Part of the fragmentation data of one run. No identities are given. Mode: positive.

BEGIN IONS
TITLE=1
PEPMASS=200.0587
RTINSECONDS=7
54.9855 5
56.9629 16
71.9486 11
98.9696 100
116.9786 48
134.9878 45
139.9929 17
152.9968 15
158.0018 32
159.0220 3
176.0124 16
176.9955 6
177.0312 22
183.0899 2
195.0050 21
195.0413 28
END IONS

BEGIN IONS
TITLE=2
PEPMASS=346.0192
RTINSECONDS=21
80.9433 10
97.9683 5
115.1156 8
126.9740 4
141.0940 7
142.9688 5
143.0023 3
157.0887 6
160.9760 5
169.9750 3
172.9766 8
174.9880 4
183.0235 3
186.0092 6
186.9424 41
186.9901 4
198.0073 4
202.0044 4
212.0206 6
258.0278 5
260.0033 9
276.0366 5
285.9817 11
302.0117 100
318.0024 3
320.0211 11
327.9894 6
328.9912 4
END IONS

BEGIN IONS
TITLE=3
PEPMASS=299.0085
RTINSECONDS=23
98.9212 4
112.8980 7
116.8886 21
120.9641 4
130.9405 18
135.0017 100
135.0784 16
136.9426 8
138.9434 3
141.9962 3
151.0912 3
153.0178 8
164.9698 22
166.9500 32
186.9992 19
200.0663 9
200.9554 9
201.0707 17
204.1163 3
216.9296 14
217.0179 4
217.0865 4
222.9876 18
224.9913 9
225.0359 15
243.0615 4
243.0752 6
299.0063 33
END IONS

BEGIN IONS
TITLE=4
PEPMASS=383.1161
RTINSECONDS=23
120.9657 8
136.9398 100
202.9687 34
218.9426 62
284.8038 2
284.9719 50
300.9459 85
END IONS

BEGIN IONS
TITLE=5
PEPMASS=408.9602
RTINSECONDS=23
112.8945 23
114.8922 36
136.9395 52
138.9367 6
168.9491 3
186.9941 3
202.9678 38
210.8694 3
212.8694 19
212.9673 3
218.9426 68
219.0283 3
234.9166 8
236.9137 4
244.9513 5
268.8303 7
268.9981 3
276.8989 2
284.8026 3
284.9713 60
292.8845 2
300.9458 100
308.8457 7
308.8757 3
310.8465 71
382.9466 39
383.3345 8
END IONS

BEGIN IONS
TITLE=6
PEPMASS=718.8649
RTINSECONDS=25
136.9384 17
218.9421 23
234.9169 14
276.8990 22
292.8748 100
300.9449 21
308.8491 10
316.9189 33
318.9193 9
332.8924 10
334.9049 8
374.8854 10
390.8535 12
398.9224 17
414.8958 9
440.9062 11
456.8802 37
472.8503 31
480.9262 16
496.8976 10
498.9078 11
538.8813 30
554.8598 49
620.8807 16
636.8669 16
652.8317 42
652.8796 12
718.8644 28
END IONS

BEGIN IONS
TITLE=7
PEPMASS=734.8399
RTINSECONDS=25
136.9388 25
218.9428 20
234.9164 18
276.9016 38
284.9734 11
292.8743 100
300.9447 35
308.8505 12
316.9184 42
332.8959 14
374.8765 11
398.9249 14
456.8819 57
472.8500 40
480.9241 17
496.8970 15
538.8896 36
554.8580 70
562.9288 20
570.8307 31
578.9099 16
620.8793 12
636.8616 40
652.8336 46
653.2625 12
718.8608 47
719.1644 13
734.8400 42
END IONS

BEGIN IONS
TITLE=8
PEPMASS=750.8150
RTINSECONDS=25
136.9395 20
218.9410 12
234.9168 14
276.9017 17
292.8750 100
300.9457 31
308.8494 15
316.9183 23
382.9455 10
390.8536 10
398.9274 10
456.8797 42
464.9582 25
472.8532 34
480.9232 24
488.8338 12
496.8977 16
538.8922 20
554.8549 58
570.8355 40
578.8994 13
594.8794 16
636.8561 25
652.8337 31
718.8576 17
734.8397 63
735.1425 16
750.8205 47
END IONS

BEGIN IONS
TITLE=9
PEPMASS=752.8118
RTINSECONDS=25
136.9388 23
218.9435 21
234.9153 26
276.9006 19
292.8726 100
294.8707 50
300.9443 33
316.9188 39
332.8956 14
390.8508 22
392.9037 24
398.9201 19
456.8751 15
472.8537 59
474.8540 35
490.8272 26
554.8532 64
570.8307 37
572.8282 45
588.8082 20
636.8577 22
652.8383 40
654.8014 17
654.8277 16
654.8821 14
734.8375 45
750.8090 85
752.8071 35
END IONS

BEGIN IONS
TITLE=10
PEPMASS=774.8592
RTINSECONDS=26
136.9389 24
218.9413 21
234.9163 18
292.8740 16
294.8706 18
300.9450 33
316.9205 83
332.8923 29
392.9012 9
398.9211 22
414.8952 23
472.8539 11
480.9268 19
496.9018 48
554.8617 13
556.8524 13
570.8348 11
572.8331 10
578.9023 69
594.8743 66
610.8519 15
654.8322 11
676.8761 20
750.8156 18
752.7906 9
752.8205 14
753.4669 13
774.8528 100
END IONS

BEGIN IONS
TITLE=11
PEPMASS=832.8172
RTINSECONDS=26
136.9393 18
218.9418 42
234.9157 43
292.8752 25
294.8711 11
300.9460 28
316.9199 100
332.8947 31
398.9202 37
414.8957 30
456.8794 12
472.8555 28
480.9257 44
496.8976 63
512.8657 9
512.8785 12
554.8564 11
570.8353 25
578.9009 62
594.8776 70
652.8373 28
676.8787 26
718.8781 12
734.8408 13
752.8312 9
774.7926 27
774.8559 91
832.8282 20
END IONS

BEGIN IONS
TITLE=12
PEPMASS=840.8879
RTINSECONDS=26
218.9455 28
234.9148 45
292.8725 34
300.9443 47
316.9211 81
414.8946 30
480.9279 78
490.8522 35
496.8951 53
546.9500 37
554.8658 43
562.9276 46
562.9653 26
578.9001 44
594.8778 56
636.8723 26
644.9286 24
660.9062 36
676.8771 51
734.8422 53
742.7446 33
742.9042 34
750.7899 33
774.8575 75
832.4690 28
832.8173 58
833.2915 31
840.8884 100
END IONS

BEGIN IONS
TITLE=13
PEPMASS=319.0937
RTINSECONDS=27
94.9290 6
94.9407 1
136.9386 38
138.9374 36
160.9017 4
168.9487 2
176.8755 3
176.9300 2
192.9068 2
202.9677 1
218.9440 31
220.9395 10
234.9148 6
234.9310 2
236.9161 8
236.9574 2
256.9831 3
274.9126 6
299.2254 1
300.9456 4
301.0825 3
301.1584 2
316.9206 11
317.0683 2
317.0983 4
317.1367 9
317.1927 2
319.0941 100
END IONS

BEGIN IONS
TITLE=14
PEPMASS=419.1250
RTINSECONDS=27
136.9404 7
138.9372 10
160.8988 2
176.8751 4
178.8713 7
218.9424 21
219.2171 2
220.9382 5
220.9565 4
236.9192 3
274.9129 5
278.9011 3
301.1057 5
316.9235 9
317.0582 2
317.1349 6
318.9271 10
319.0945 100
319.1246 4
319.1506 5
337.0095 3
337.1084 15
419.1208 61
END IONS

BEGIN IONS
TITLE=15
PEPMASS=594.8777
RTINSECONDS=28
136.9377 25
176.8760 19
218.9413 42
234.9175 38
300.9378 25
300.9526 24
301.1045 22
316.9207 79
317.0500 23
398.9219 30
409.1669 14
414.8995 28
425.1363 20
464.9518 15
480.9297 52
481.1814 28
496.8972 28
562.9343 13
563.1228 27
563.2350 34
563.3161 24
563.3571 66
578.3610 53
578.9230 34
579.2039 15
579.2399 46
579.2979 32
579.3465 100
END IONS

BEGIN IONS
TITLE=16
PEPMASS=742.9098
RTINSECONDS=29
292.8825 6
316.9271 8
408.9586 4
409.1584 16
425.1356 100
426.1299 14
427.1294 16
453.1720 6
480.9333 5
562.9131 17
563.3589 5
578.8433 5
582.8775 5
594.8628 4
595.3448 4
610.8724 4
611.3558 15
661.0956 12
661.3034 7
668.4123 7
668.9161 4
669.1387 16
669.2133 15
669.2905 7
669.3381 16
669.3777 23
669.3974 7
742.9056 8
END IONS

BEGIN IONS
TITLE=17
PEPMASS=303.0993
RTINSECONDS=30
88.1129 2
94.9298 7
136.9400 9
138.9366 26
155.0577 3
155.0722 5
160.9012 3
220.9420 7
220.9701 3
235.0029 3
245.1182 8
258.9345 5
277.0822 100
277.1162 6
277.1613 14
303.0977 31
END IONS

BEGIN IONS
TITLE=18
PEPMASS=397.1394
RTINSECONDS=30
195.1206 3
267.1257 2
277.0826 18
303.0962 6
303.1266 15
303.1571 3
315.0833 10
337.0525 7
387.1256 28
387.1776 100
387.2074 14
387.2355 28
387.2891 4
397.1353 44
END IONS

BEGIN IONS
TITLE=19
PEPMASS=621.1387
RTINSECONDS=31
425.1341 6
453.1647 100
469.1592 16
621.1354 34
END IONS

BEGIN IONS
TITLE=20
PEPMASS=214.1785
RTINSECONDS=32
55.0559 19
67.0567 24
67.0663 5
69.0716 30
81.0706 17
84.0490 12
95.0896 30
100.1160 10
123.0829 16
127.0924 4
133.0973 22
154.1218 55
158.0297 4
161.1292 33
179.1435 39
179.1654 13
197.1272 36
197.1515 34
214.1806 100
END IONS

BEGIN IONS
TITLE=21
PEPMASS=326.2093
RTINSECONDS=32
88.1125 2
129.0682 1
154.1215 16
155.0842 2
161.1274 2
163.1077 2
179.1446 1
196.1681 2
214.1441 10
214.1796 13
215.1618 6
308.2292 3
309.2314 8
326.2087 100
END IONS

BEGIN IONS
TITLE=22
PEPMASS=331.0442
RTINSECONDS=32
56.9674 2
123.0879 8
125.1068 8
149.0220 7
161.1318 3
183.0467 4
214.1813 9
225.0554 5
243.0645 8
261.0667 6
266.1481 4
269.0392 4
278.2144 4
287.0565 10
287.0860 3
289.0454 3
296.2220 4
305.0689 14
309.2150 9
314.1468 6
326.2082 100
331.0422 33
END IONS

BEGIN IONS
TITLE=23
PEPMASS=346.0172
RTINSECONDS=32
59.0648 4
72.0832 6
99.0914 4
113.1098 3
115.1241 6
140.9958 5
144.9933 4
160.9911 3
172.9865 5
173.0050 2
186.0164 5
232.0662 3
243.0635 7
258.0290 6
258.0471 5
285.1141 2
285.9966 2
287.0475 5
296.2331 6
302.0296 33
305.0682 3
326.2089 24
331.0410 11
331.0744 5
331.1065 5
331.1471 7
331.2068 8
346.0194 100
END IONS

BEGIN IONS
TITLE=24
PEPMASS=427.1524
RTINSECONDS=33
119.0867 8
135.0801 3
281.1396 6
346.0189 2
356.2692 2
409.1602 25
415.1495 3
415.2085 100
END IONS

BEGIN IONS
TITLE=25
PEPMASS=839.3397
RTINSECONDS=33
425.1346 25
453.1661 100
839.3355 11
END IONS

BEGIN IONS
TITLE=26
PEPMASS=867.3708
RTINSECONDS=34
451.7216 3
453.1648 100
454.0567 6
454.2428 5
454.3804 4
454.4097 4
454.5551 14
454.7210 6
454.8797 4
455.0566 3
867.3648 23
END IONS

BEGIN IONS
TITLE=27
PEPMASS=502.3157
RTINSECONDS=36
88.0760 3
88.1130 49
119.0849 2
415.2099 3
473.2622 13
502.3145 100
END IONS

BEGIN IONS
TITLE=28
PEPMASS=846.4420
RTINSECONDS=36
119.0858 12
135.0804 4
281.1384 9
295.1174 2
397.1999 2
415.2101 100
432.2368 43
846.4394 25
END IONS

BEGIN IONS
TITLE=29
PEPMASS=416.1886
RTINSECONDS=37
117.0696 2
119.0856 100
120.0886 62
135.0797 6
136.0837 5
282.1412 2
414.2124 4
END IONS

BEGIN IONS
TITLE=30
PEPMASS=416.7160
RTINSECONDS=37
91.0550 3
117.0699 3
119.0854 100
120.0885 65
121.0919 6
133.0639 2
135.0798 10
136.0827 6
END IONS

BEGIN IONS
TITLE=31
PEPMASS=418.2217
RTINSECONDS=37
119.0847 31
120.0871 26
121.0921 8
135.0794 8
136.0820 4
137.0877 4
157.1016 2
282.1402 4
297.1215 4
416.2127 100
418.2161 21
END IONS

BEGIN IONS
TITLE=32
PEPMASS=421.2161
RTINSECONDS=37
120.0911 5
121.0934 2
135.0806 8
136.0808 8
271.1244 4
282.1367 3
376.2626 10
401.2050 4
416.2130 100
417.2163 45
417.2542 3
418.1994 3
418.2180 24
418.2416 2
418.2667 11
421.2177 17
END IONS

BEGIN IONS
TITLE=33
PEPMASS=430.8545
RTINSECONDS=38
119.0855 23
120.0903 3
129.0518 3
129.0585 4
133.0639 100
135.0796 12
145.1045 2
151.0704 3
279.1236 12
297.1326 54
376.2569 13
414.2046 4
415.2166 15
416.2143 53
417.2113 39
418.2148 8
418.2328 16
418.2925 8
421.2242 25
421.2552 3
421.3073 6
421.3595 3
END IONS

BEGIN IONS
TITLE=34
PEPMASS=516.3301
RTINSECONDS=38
60.0833 3
101.1059 5
102.1272 100
119.0845 4
281.1382 3
415.2112 6
415.2248 2
437.1902 30
454.1609 4
514.1816 13
514.3123 62
516.3294 79
END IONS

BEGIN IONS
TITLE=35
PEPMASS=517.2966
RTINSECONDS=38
60.0819 5
102.1274 65
103.0911 5
103.1315 27
119.0841 4
119.0974 5
203.0188 2
295.1137 5
415.2138 17
437.1929 35
437.2154 5
488.2994 5
514.1825 25
514.3107 100
514.6833 4
END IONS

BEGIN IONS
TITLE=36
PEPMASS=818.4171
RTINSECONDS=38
119.0851 21
135.0793 3
281.0967 2
281.1361 6
295.1107 3
331.1293 3
387.1813 19
404.2127 9
415.2096 100
416.2082 3
432.2361 65
437.1898 10
514.1879 8
514.3147 11
516.3316 34
517.3010 3
517.3352 26
818.4135 24
END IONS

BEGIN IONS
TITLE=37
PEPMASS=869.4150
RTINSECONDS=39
437.1918 5
453.1653 47
454.1694 70
455.1667 100
END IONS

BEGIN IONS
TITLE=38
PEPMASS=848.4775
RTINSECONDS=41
119.0854 16
120.0884 6
135.0795 5
281.1373 6
282.1406 4
415.2109 66
416.2148 100
417.2174 61
432.2369 31
433.2405 48
434.2434 30
453.1669 8
END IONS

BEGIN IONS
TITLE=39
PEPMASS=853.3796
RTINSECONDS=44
119.0853 4
135.0802 4
415.2111 3
437.1922 66
438.1960 100
439.1988 63
END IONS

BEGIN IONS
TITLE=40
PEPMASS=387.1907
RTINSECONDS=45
83.0504 2
175.0146 44
227.0459 3
231.0782 4
275.0671 10
313.1191 3
314.1235 11
331.1297 100
370.1844 14
387.1908 89
END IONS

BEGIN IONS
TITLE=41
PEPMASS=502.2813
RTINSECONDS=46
88.0765 8
88.1129 100
119.0855 8
331.1322 4
387.1927 4
415.2113 11
473.2645 72
END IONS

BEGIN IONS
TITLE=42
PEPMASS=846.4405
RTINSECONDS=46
119.0859 9
135.0803 2
281.1383 6
415.2110 100
432.2382 28
846.4412 13
END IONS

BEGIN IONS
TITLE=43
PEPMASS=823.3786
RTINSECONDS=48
303.2299 3
409.1731 16
437.1918 100
453.1655 4
454.1700 4
455.1684 7
823.3764 36
END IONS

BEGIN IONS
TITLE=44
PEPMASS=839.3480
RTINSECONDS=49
409.1727 6
425.1468 37
437.1927 35
453.1664 100
455.1664 4
823.3770 15
839.3503 21
END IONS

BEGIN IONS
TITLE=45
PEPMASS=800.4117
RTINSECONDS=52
119.0850 5
281.1393 2
313.1189 4
369.1805 19
386.2068 10
415.2092 40
432.2365 12
498.1468 3
557.1603 21
616.1723 100
676.2310 7
800.4092 9
END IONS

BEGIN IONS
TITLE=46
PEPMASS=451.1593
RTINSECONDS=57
119.0847 5
120.0886 3
147.0206 2
165.0309 5
175.0144 7
181.0240 1
227.0447 1
231.0773 2
275.0662 4
293.0353 1
313.1188 2
321.0262 3
331.1298 26
339.0415 4
349.0963 1
350.0988 4
369.1795 2
377.0898 12
387.1942 12
391.1622 2
395.1003 37
406.1596 4
409.2980 1
418.2201 4
433.1513 11
434.1790 19
435.1561 41
451.1610 100
END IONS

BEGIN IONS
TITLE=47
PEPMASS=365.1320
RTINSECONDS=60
138.9483 4
163.0741 10
163.0875 2
163.0958 4
321.2395 70
323.1659 7
343.1229 3
343.1922 10
343.2320 32
343.2536 3
343.2719 3
365.1340 100
END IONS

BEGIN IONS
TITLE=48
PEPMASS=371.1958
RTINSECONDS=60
59.0621 16
119.0852 13
129.0554 2
133.0654 6
135.0769 9
142.0743 5
145.1010 5
146.1072 6
147.0624 8
147.1189 8
151.1432 6
157.1025 6
159.1207 5
163.0756 11
175.0160 16
185.1350 27
221.1567 6
234.0713 8
315.1229 5
315.1376 9
321.2410 64
330.1692 7
343.1307 17
343.2263 40
365.1319 100
365.2183 15
365.2756 10
END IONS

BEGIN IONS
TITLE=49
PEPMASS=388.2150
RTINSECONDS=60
101.0742 4
129.0514 3
131.0840 2
133.0621 5
134.0704 7
145.0990 2
157.0991 19
173.0893 4
174.0996 8
175.0149 25
175.1000 4
185.1310 15
203.1471 4
259.0691 13
315.1358 80
321.2349 7
343.2274 4
365.1350 26
365.1573 9
371.1588 3
371.1992 100
371.2700 6
371.2904 14
388.2103 43
END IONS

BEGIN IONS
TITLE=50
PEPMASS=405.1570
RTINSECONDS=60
133.0632 21
155.0866 8
157.0985 10
159.1198 23
173.0995 8
174.0972 6
175.0157 63
185.1309 10
187.0147 8
203.1320 9
203.1451 11
259.0732 12
259.0894 11
293.0344 8
315.1364 98
321.2383 22
343.2370 13
349.0944 27
353.2619 14
365.1300 29
371.1951 100
371.2156 9
371.2408 15
371.2803 15
388.2005 9
388.2134 6
388.2701 39
405.1612 36
END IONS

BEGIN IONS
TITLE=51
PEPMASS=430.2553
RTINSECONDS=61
88.1132 8
119.0854 3
120.0882 4
133.0641 100
137.0467 2
251.1266 53
251.1564 5
279.1301 2
300.2416 2
315.1442 5
349.0978 6
351.1152 3
361.1669 3
371.1947 5
385.1994 9
407.1291 18
407.1817 78
407.2090 7
407.2803 3
413.1997 6
430.2542 58
END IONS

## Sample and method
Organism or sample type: Mus musculus
Time: 10 months
Treatment: maternal Western diet plus BPA
Material: plasma
Study: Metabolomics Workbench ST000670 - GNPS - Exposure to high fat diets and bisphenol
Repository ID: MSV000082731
